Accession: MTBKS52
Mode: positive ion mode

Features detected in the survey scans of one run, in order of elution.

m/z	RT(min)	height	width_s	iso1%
572.509	17.45	1.9e1	6	-
527.541	17.45	1.5e1	3	-
644.915	17.45	1.5e1	4	-
812.813	17.45	1.0e1	6	-
468.453	17.45	1.0e1	7	-
644.605	17.45	3.8e1	11	-
229.140	17.45	3.6e1	2	-
702.872	17.45	3.1e1	11	-
628.582	17.45	2.6e1	7	-
508.484	17.45	2.5e1	12	-
718.715	17.45	2.4e1	4	-
575.532	17.45	1.8e1	5	-
515.340	17.45	1.6e1	5	-
654.703	17.45	1.4e1	5	-
740.693	17.45	1.2e1	4	-
538.533	17.46	4.6e1	14	-
660.645	17.46	4.4e1	9	-
623.627	17.46	3.6e1	3	-
498.905	17.46	2.9e1	3	-
625.648	17.46	2.8e1	5	-
614.550	17.46	2.5e1	5	-
544.478	17.46	1.6e1	9	-
422.351	17.46	1.5e1	4	-
612.544	17.47	2.0e1	6	-
555.574	17.47	1.9e1	4	-
1221.734	17.47	1.7e1	6	-
457.314	17.47	1.4e1	3	-
413.278	17.48	4.6e1	4	-
524.517	17.48	4.1e1	13	-
548.517	17.48	3.9e1	9	-
635.627	17.48	3.6e1	11	-
600.552	17.48	2.9e1	4	-
684.652	17.48	2.7e1	8	-
567.575	17.48	2.6e1	9	-
551.537	17.48	2.3e1	8	-
487.354	17.48	2.1e1	3	-
816.595	17.48	1.7e1	3	-
103.956	17.48	1.4e1	4	-
710.662	17.48	1.2e1	6	-
576.545	17.49	4.6e1	8	-
630.588	17.49	4.2e1	3	-
553.556	17.49	2.6e1	13	-
539.530	17.49	2.6e1	4	-
542.566	17.49	2.1e1	6	-
401.940	17.50	4.0e1	6	-
498.894	17.50	3.5e1	3	-
678.697	17.50	3.5e1	4	-
563.535	17.50	2.3e1	4	-
570.598	17.50	2.2e1	6	-
670.619	17.50	1.8e1	4	-
508.937	17.50	1.8e1	6	-
170.098	17.50	1.3e1	5	-
141.962	17.50	1.2e1	7	-
338.343	17.50	4.5e1	8	-
664.673	17.50	4.5e1	11	-
537.909	17.50	3.1e1	5	-
605.897	17.50	3.1e1	7	-
649.650	17.50	2.8e1	3	-
523.505	17.50	2.0e1	7	-
629.589	17.50	1.9e1	5	-
877.851	17.50	1.9e1	5	-
102.094	17.50	1.4e1	4	-
550.543	17.51	4.7e1	3	-
603.566	17.51	2.8e1	12	-
471.340	17.51	2.4e1	5	-
673.663	17.51	1.8e1	4	-
511.507	17.51	1.7e1	5	-
646.634	17.52	5.0e1	9	-
602.562	17.52	4.4e1	19	-
652.671	17.52	3.4e1	9	-
560.520	17.52	3.4e1	6	-
704.716	17.52	2.5e1	6	-
442.306	17.52	2.4e1	6	-
670.630	17.52	2.2e1	9	-
572.516	17.52	2.0e1	3	-
701.689	17.52	1.5e1	4	-
750.787	17.52	1.5e1	3	-
530.851	17.52	1.4e1	4	-
616.586	17.53	4.3e1	8	-
229.144	17.53	3.5e1	5	-
658.631	17.53	3.3e1	6	-
688.668	17.53	2.9e1	6	-
665.684	17.53	2.4e1	7	-
555.564	17.53	2.3e1	3	-
629.575	17.53	2.0e1	4	-
569.845	17.53	1.5e1	4	-
564.553	17.54	5.2e1	19	-
536.520	17.54	4.5e1	8	-
534.504	17.54	4.1e1	10	-
540.550	17.54	3.5e1	17	-
537.516	17.54	3.3e1	5	-
512.519	17.54	3.1e1	6	-
597.614	17.54	2.9e1	5	-
455.315	17.54	2.7e1	4	-
217.106	17.54	2.4e1	15	-
691.697	17.54	2.2e1	2	-
598.622	17.54	2.0e1	6	-
974.761	17.54	1.3e1	3	-
644.620	17.55	3.4e1	3	62
619.608	17.55	3.0e1	9	-
539.541	17.55	2.4e1	5	-
561.521	17.55	2.0e1	7	-
726.701	17.55	9.4e0	3	-
660.650	17.56	3.9e1	7	-
593.575	17.56	3.6e1	10	-
556.578	17.56	2.3e1	16	-
642.597	17.56	2.2e1	5	-
589.553	17.56	2.2e1	4	-
112.089	17.56	2.2e1	6	-
565.559	17.56	4.8e1	3	-
690.695	17.56	4.5e1	4	-
633.613	17.56	3.3e1	28	-
678.684	17.56	3.1e1	4	-
510.505	17.56	2.9e1	8	-
546.499	17.56	2.8e1	11	-
560.529	17.56	2.5e1	5	-
551.526	17.56	2.3e1	4	-
637.842	17.56	2.3e1	8	-
586.527	17.56	2.2e1	2	-
259.156	17.56	2.2e1	5	-
186.152	17.57	2.9e1	12	-
700.682	17.57	2.8e1	14	-
682.633	17.57	1.8e1	5	-
722.927	17.57	1.4e1	3	-
524.838	17.57	1.3e1	5	-
648.645	17.58	4.9e1	19	-
635.635	17.58	2.9e1	14	-
496.489	17.58	2.4e1	6	-
571.478	17.58	1.6e1	4	-
102.130	17.59	3.4e1	7	-
653.667	17.59	2.0e1	3	-
535.498	17.59	1.9e1	5	-
484.483	17.59	1.5e1	6	-
689.656	17.59	1.5e1	5	-
623.630	17.60	3.2e1	6	-
326.879	17.60	2.8e1	8	-
581.583	17.60	2.7e1	3	-
659.640	17.60	2.2e1	6	-
579.566	17.60	2.1e1	5	-
673.644	17.60	1.7e1	9	-
105.955	17.61	4.8e1	7	-
530.840	17.61	2.9e1	5	-
692.724	17.61	2.7e1	3	-
661.642	17.61	2.5e1	7	-
512.527	17.61	2.2e1	5	-
494.466	17.61	1.3e1	5	-
545.497	17.61	1.1e1	5	-
215.125	17.61	2.7e1	6	-
773.811	17.61	2.3e1	5	-
1385.697	17.61	1.9e1	3	-
563.530	17.61	1.8e1	4	-
766.738	17.61	1.6e1	6	-
440.947	17.61	1.1e1	4	-
705.843	17.62	2.3e1	3	-
569.859	17.62	2.3e1	7	-
359.243	17.62	1.7e1	5	-
686.647	17.62	1.7e1	4	-
644.609	17.63	3.2e1	3	-
326.884	17.63	2.8e1	8	-
735.801	17.63	2.3e1	4	-
601.535	17.63	1.8e1	4	-
539.534	17.63	1.8e1	4	-
1113.749	17.63	1.8e1	4	-
1383.685	17.63	1.4e1	4	-
1006.747	17.64	4.2e1	9	-
591.574	17.64	2.0e1	4	-
1347.668	17.64	1.6e1	4	-
1221.758	17.65	4.7e1	2	-
624.631	17.65	4.1e1	4	-
1210.710	17.65	3.1e1	10	-
628.570	17.65	2.4e1	4	-
984.831	17.65	2.1e1	6	-
1317.739	17.65	2.0e1	3	-
666.812	17.66	4.4e1	7	-
1278.698	17.66	3.2e1	7	-
536.516	17.66	2.8e1	4	-
680.697	17.66	2.3e1	5	-
940.772	17.66	1.9e1	3	-
1106.686	17.66	1.8e1	7	-
916.854	17.66	1.7e1	11	-
1006.764	17.67	5.2e1	9	-
673.896	17.67	5.0e1	6	-
870.767	17.67	4.3e1	5	-
1074.759	17.67	4.3e1	5	-
577.544	17.67	2.2e1	5	-
227.954	17.67	2.1e1	4	-
421.326	17.67	1.9e1	9	-
1179.761	17.67	1.8e1	3	-
1222.760	17.67	3.4e1	12	-
1314.768	17.67	3.3e1	10	-
524.523	17.67	2.8e1	4	-
603.579	17.67	2.2e1	3	-
625.656	17.67	2.2e1	4	-
1654.683	17.67	1.8e1	4	-
1353.733	17.67	1.6e1	6	-
1126.768	17.67	1.6e1	7	-
1144.759	17.67	1.5e1	5	-
653.685	17.67	1.4e1	4	-
938.770	17.68	5.1e1	12	-
870.781	17.68	4.9e1	13	-
1074.735	17.68	4.4e1	9	-
676.683	17.68	3.7e1	3	-
638.659	17.68	3.3e1	3	-
642.598	17.68	2.5e1	5	-
1181.735	17.68	2.3e1	5	-
1385.718	17.68	2.2e1	6	-
567.889	17.68	1.9e1	5	-
570.593	17.68	1.8e1	5	-
810.838	17.68	1.7e1	6	-
1417.652	17.68	1.1e1	4	-
945.836	17.69	4.4e1	8	-
413.277	17.69	4.0e1	4	-
622.445	17.69	3.3e1	6	-
1450.717	17.69	2.7e1	6	-
656.625	17.69	2.5e1	4	-
583.600	17.69	2.3e1	7	-
553.554	17.69	2.1e1	4	-
611.635	17.69	1.9e1	8	-
589.552	17.69	1.8e1	4	-
1482.688	17.69	1.8e1	6	-
102.089	17.69	1.8e1	4	-
786.826	17.69	1.4e1	3	-
1346.710	17.70	3.1e1	6	-
977.782	17.70	2.9e1	8	-
522.496	17.70	2.7e1	5	-
1181.755	17.70	2.5e1	6	-
684.642	17.70	2.1e1	4	-
1058.763	17.70	1.8e1	4	-
523.507	17.70	1.5e1	3	-
1217.802	17.71	3.6e1	7	-
446.893	17.71	2.7e1	3	-
686.669	17.71	2.5e1	4	-
294.942	17.71	2.0e1	12	-
520.493	17.71	1.8e1	6	-
712.895	17.71	1.8e1	12	-
664.679	17.72	4.2e1	8	34
550.539	17.72	3.9e1	6	-
215.129	17.72	3.0e1	4	-
567.567	17.72	2.9e1	3	-
597.624	17.72	2.3e1	4	-
558.497	17.72	2.2e1	3	-
1179.781	17.72	2.1e1	6	-
679.703	17.72	2.0e1	4	-
706.737	17.72	2.0e1	6	-
716.715	17.72	1.5e1	6	-
562.531	17.72	3.9e1	7	-
616.589	17.72	3.8e1	4	-
581.578	17.72	2.7e1	9	-
700.669	17.72	2.1e1	4	-
724.676	17.72	1.2e1	5	-
590.565	17.73	5.2e1	10	47
550.525	17.73	3.9e1	6	-
666.819	17.73	3.9e1	7	-
658.634	17.73	3.4e1	11	-
569.584	17.73	2.1e1	4	-
645.609	17.73	1.9e1	6	-
602.565	17.74	3.9e1	7	-
652.674	17.74	3.5e1	8	-
524.514	17.74	3.4e1	6	-
413.266	17.74	2.4e1	3	-
675.672	17.74	2.2e1	9	-
1043.798	17.74	2.2e1	10	-
539.542	17.74	2.2e1	8	-
1016.793	17.74	1.5e1	4	-
1143.770	17.74	1.4e1	5	-
562.542	17.75	4.9e1	5	-
650.652	17.75	4.6e1	11	-
522.507	17.75	2.6e1	3	-
510.508	17.75	2.4e1	3	-
854.805	17.75	2.3e1	9	-
663.667	17.75	2.2e1	4	-
555.569	17.75	2.1e1	5	-
431.925	17.75	1.9e1	4	-
922.803	17.75	1.6e1	5	-
556.481	17.75	1.4e1	3	-
582.593	17.76	5.0e1	8	-
632.613	17.76	4.4e1	6	-
674.651	17.76	3.8e1	4	-
607.599	17.76	3.1e1	6	-
619.587	17.76	2.9e1	6	-
560.516	17.76	2.9e1	4	-
670.619	17.76	2.1e1	5	-
977.774	17.76	1.9e1	3	-
217.103	17.76	1.9e1	4	-
650.866	17.76	1.4e1	3	-
576.546	17.77	4.5e1	10	-
548.513	17.77	3.7e1	3	-
1221.759	17.77	3.4e1	3	-
526.529	17.77	3.0e1	3	-
534.503	17.77	3.0e1	4	-
628.580	17.77	2.8e1	5	-
1149.792	17.77	2.8e1	2	-
520.484	17.77	2.2e1	5	-
525.520	17.77	2.0e1	5	-
624.637	17.78	4.9e1	2	-
129.989	17.78	4.5e1	8	-
638.655	17.78	3.7e1	7	-
605.582	17.78	2.8e1	8	-
550.535	17.78	5.1e1	3	-
704.699	17.78	3.0e1	5	-
597.607	17.78	2.6e1	3	-
304.979	17.78	2.5e1	6	-
922.528	17.78	1.4e1	5	-
227.955	17.78	1.2e1	4	-
554.569	17.79	4.9e1	4	-
556.588	17.79	2.1e1	3	-
644.604	17.80	3.6e1	4	-
664.685	17.81	3.9e1	3	-
654.634	17.82	3.0e1	3	-
404.801	17.83	5.2e1	4	-
465.804	17.83	3.0e1	3	-
178.995	17.83	3.7e1	4	-
126.969	17.84	4.8e1	4	-
240.892	17.84	3.8e1	4	-
155.976	17.84	2.6e1	4	-
130.009	17.84	1.4e1	6	-
140.999	17.86	3.9e1	2	-
446.715	17.86	2.8e1	4	-
426.770	17.86	2.8e1	5	-
158.004	17.86	2.3e1	5	-
325.830	17.86	2.2e1	4	-
458.737	17.87	3.3e1	5	-
342.813	17.88	3.9e1	4	-
283.916	17.88	3.7e1	4	-
429.738	17.88	3.2e1	2	-
558.680	17.88	2.0e1	3	-
397.744	17.89	3.0e1	3	-
414.735	17.89	2.3e1	3	-
139.469	17.89	1.8e1	5	-
131.933	17.89	4.7e1	2	-
108.961	17.89	2.2e1	7	-
125.968	17.90	2.7e1	3	-
479.711	17.90	2.4e1	5	-
330.813	17.90	1.7e1	5	-
160.964	17.90	1.6e1	2	-
358.809	17.91	5.1e1	4	40
274.863	17.91	4.7e1	3	-
262.867	17.91	2.4e1	3	-
174.955	17.91	1.8e1	5	-
291.863	17.91	1.8e1	8	-
127.972	17.91	1.6e1	9	-
203.975	17.91	1.3e1	3	-
419.793	17.91	1.3e1	4	-
321.891	17.91	1.2e1	5	-
259.885	17.92	4.2e1	7	-
126.966	17.92	3.6e1	5	-
302.892	17.92	1.4e1	4	-
568.696	17.92	9.1e0	5	-
453.782	17.93	4.3e1	4	-
363.797	17.93	2.3e1	4	-
167.985	17.93	1.3e1	3	-
180.985	17.93	1.2e1	3	-
408.789	17.94	3.9e1	5	-
110.520	17.94	3.5e1	17	-
494.806	17.94	2.0e1	4	-
129.955	17.94	1.7e1	7	-
566.712	17.94	1.4e1	4	-
403.794	17.94	9.1e0	5	-
139.966	17.94	3.6e1	5	-
304.887	17.94	2.5e1	5	-
263.869	17.94	2.4e1	7	-
112.958	17.95	4.9e1	7	-
144.985	17.95	2.5e1	12	-
148.474	17.95	1.2e1	6	-
414.748	17.96	4.7e1	8	-
109.022	17.96	1.8e1	10	-
125.472	17.96	1.8e1	5	-
332.883	17.96	1.4e1	5	-
117.935	17.97	2.2e1	5	-
387.827	17.97	1.1e1	4	-
300.899	17.98	2.1e1	4	-
555.694	17.98	1.1e1	5	-
103.957	17.98	1.0e1	9	-
170.983	17.98	9.2e0	6	-
210.924	17.99	4.8e1	4	-
145.936	17.99	3.5e1	5	-
350.873	17.99	3.1e1	11	-
223.916	17.99	2.6e1	6	-
338.845	18.00	5.1e1	12	-
230.897	18.00	1.4e1	5	-
166.452	18.00	1.2e1	3	-
239.903	18.00	9.1e0	2	-
429.777	18.00	9.1e0	4	-
131.972	18.00	2.6e1	19	-
249.388	18.00	2.1e1	8	-
146.981	18.00	2.1e1	6	-
136.461	18.00	1.3e1	8	-
153.952	18.00	1.1e1	4	-
386.832	18.01	3.6e1	5	-
236.946	18.01	2.9e1	5	-
133.973	18.01	2.7e1	5	-
340.834	18.02	1.5e1	4	-
125.472	18.03	2.1e1	5	-
156.976	18.04	4.4e1	6	-
131.931	18.04	1.3e1	5	-
607.652	18.05	1.3e1	8	-
472.787	18.05	1.2e1	7	-
577.679	18.05	9.1e0	3	-
350.866	18.05	1.8e1	5	-
282.912	18.05	1.2e1	3	-
